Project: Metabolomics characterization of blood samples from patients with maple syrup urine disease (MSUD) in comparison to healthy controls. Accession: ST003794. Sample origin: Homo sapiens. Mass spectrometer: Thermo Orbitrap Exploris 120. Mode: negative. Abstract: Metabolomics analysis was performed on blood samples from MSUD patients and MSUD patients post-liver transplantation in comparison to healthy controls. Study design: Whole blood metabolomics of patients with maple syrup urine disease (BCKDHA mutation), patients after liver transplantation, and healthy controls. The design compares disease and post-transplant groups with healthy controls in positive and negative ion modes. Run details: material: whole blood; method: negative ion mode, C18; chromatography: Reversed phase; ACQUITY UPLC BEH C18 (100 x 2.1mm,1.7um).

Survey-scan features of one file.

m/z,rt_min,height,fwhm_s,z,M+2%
111.0189,5.10,1.5e6,9,-,-
110.9250,5.11,3.2e6,3,-,-
247.0821,5.13,6.6e5,3,-,-
111.9258,5.13,4.9e5,46,-,-
112.9846,5.14,3.5e6,6,-,-
275.1038,5.14,5.0e5,3,-,-
464.2061,5.15,5.0e5,4,1,-
211.8304,5.15,4.3e5,117,-,-
144.0446,5.16,5.1e5,3,-,-
138.8890,5.16,2.8e5,11,-,-
392.1823,5.17,4.2e5,6,-,-
307.1120,5.17,1.9e6,7,1,-
229.1343,5.17,5.7e5,6,-,-
110.9250,5.18,3.4e6,4,-,-
108.9009,5.18,1.4e6,23,-,-
120.9538,5.20,2.0e6,3,-,-
838.4304,5.20,2.8e5,3,-,-
131.8890,5.20,1.2e6,47,-,-
130.9826,5.21,1.5e6,2,-,-
159.9812,5.21,3.9e5,8,-,-
160.8781,5.21,3.2e5,23,-,-
557.3295,5.21,1.4e6,3,1,-
102.9558,5.23,2.7e6,8,-,-
150.9531,5.25,3.0e5,8,-,-
112.9846,5.26,3.6e6,3,-,-
202.0902,5.26,5.5e5,5,-,-
170.8324,5.27,7.1e5,66,-,-
160.8791,5.27,3.4e5,31,-,-
108.9009,5.28,1.4e6,6,-,-
104.9528,5.28,1.0e6,42,-,-
154.8976,5.28,5.9e5,126,-,-
110.9250,5.28,3.8e6,6,-,-
130.9827,5.28,1.6e6,37,-,-
301.1589,5.28,1.3e6,3,1,-
217.1076,5.28,5.2e5,4,-,-
161.8490,5.28,4.4e5,74,-,-
82.9708,5.31,2.2e6,42,-,-
237.0765,5.31,5.9e5,3,-,-
146.8658,5.32,3.0e5,23,-,-
731.2915,5.33,4.2e5,3,-,-
174.8388,5.34,5.9e5,55,-,-
222.8519,5.34,2.9e5,9,-,-
130.0864,5.35,2.0e6,12,-,-
96.9590,5.35,1.6e6,29,-,-
144.8688,5.35,3.8e5,30,-,-
303.1382,5.35,3.3e5,3,-,-
112.9846,5.36,3.6e6,3,-,-
131.8890,5.36,1.4e6,9,-,-
172.8416,5.36,4.9e5,96,-,-
293.9525,5.36,3.3e5,5,-,-
133.8860,5.37,5.0e5,32,-,-
264.1813,5.37,2.9e5,3,-,-
102.9557,5.38,2.7e6,3,-,-
333.1109,5.38,3.8e5,2,-,-
171.8307,5.39,3.6e5,82,-,-
134.8937,5.42,3.3e6,29,-,-
925.9242,5.42,2.9e5,2,2,-
102.9557,5.43,2.8e6,3,-,-
197.8572,5.43,3.2e5,22,-,-
150.9530,5.45,3.6e5,5,-,-
130.0863,5.46,1.8e6,4,-,-
196.9433,5.46,3.3e5,27,-,-
572.2532,5.47,5.0e5,3,2,-
132.9802,5.47,3.2e5,33,-,-
217.9376,5.48,3.1e5,33,-,-
82.9708,5.48,2.2e6,11,-,-
102.9557,5.50,2.8e6,5,-,-
120.9538,5.51,2.2e6,19,-,-
274.8957,5.51,3.8e5,13,-,-
182.8824,5.51,3.1e5,9,-,-
226.0272,5.52,9.3e5,3,-,-
241.0537,5.52,9.5e5,4,-,-
102.9557,5.53,2.8e6,8,-,-
108.9009,5.53,1.8e6,10,-,-
89.0389,5.53,3.3e5,36,-,-
772.3361,5.54,8.6e5,3,1,-
189.1125,5.54,6.3e5,3,-,-
253.9221,5.54,4.4e5,37,-,-
170.8463,5.54,3.4e5,23,-,-
182.9739,5.54,3.2e5,28,-,-
112.9846,5.54,3.5e6,4,-,-
134.8936,5.54,3.2e6,3,-,-
159.9783,5.54,2.2e6,147,-,-
119.9460,5.54,2.0e6,72,-,-
169.8333,5.54,7.3e5,102,-,-
211.9526,5.54,5.5e5,24,-,-
197.8600,5.54,3.6e5,45,-,-
160.9753,5.55,2.9e6,144,-,-
130.0864,5.55,1.9e6,11,1,-
168.9482,5.55,6.3e5,53,-,-
150.9531,5.55,2.9e5,7,-,-
89.0383,5.56,3.2e5,15,-,-
226.9030,5.56,1.0e6,66,-,-
172.8296,5.56,3.8e5,26,-,-
89.0082,5.56,3.2e5,81,-,-
120.9538,5.57,2.2e6,5,-,-
337.1226,5.57,2.9e5,2,-,-
248.8638,5.59,1.0e6,43,-,-
388.9369,5.59,3.0e5,3,-,-
321.2025,5.61,7.9e5,2,-,-
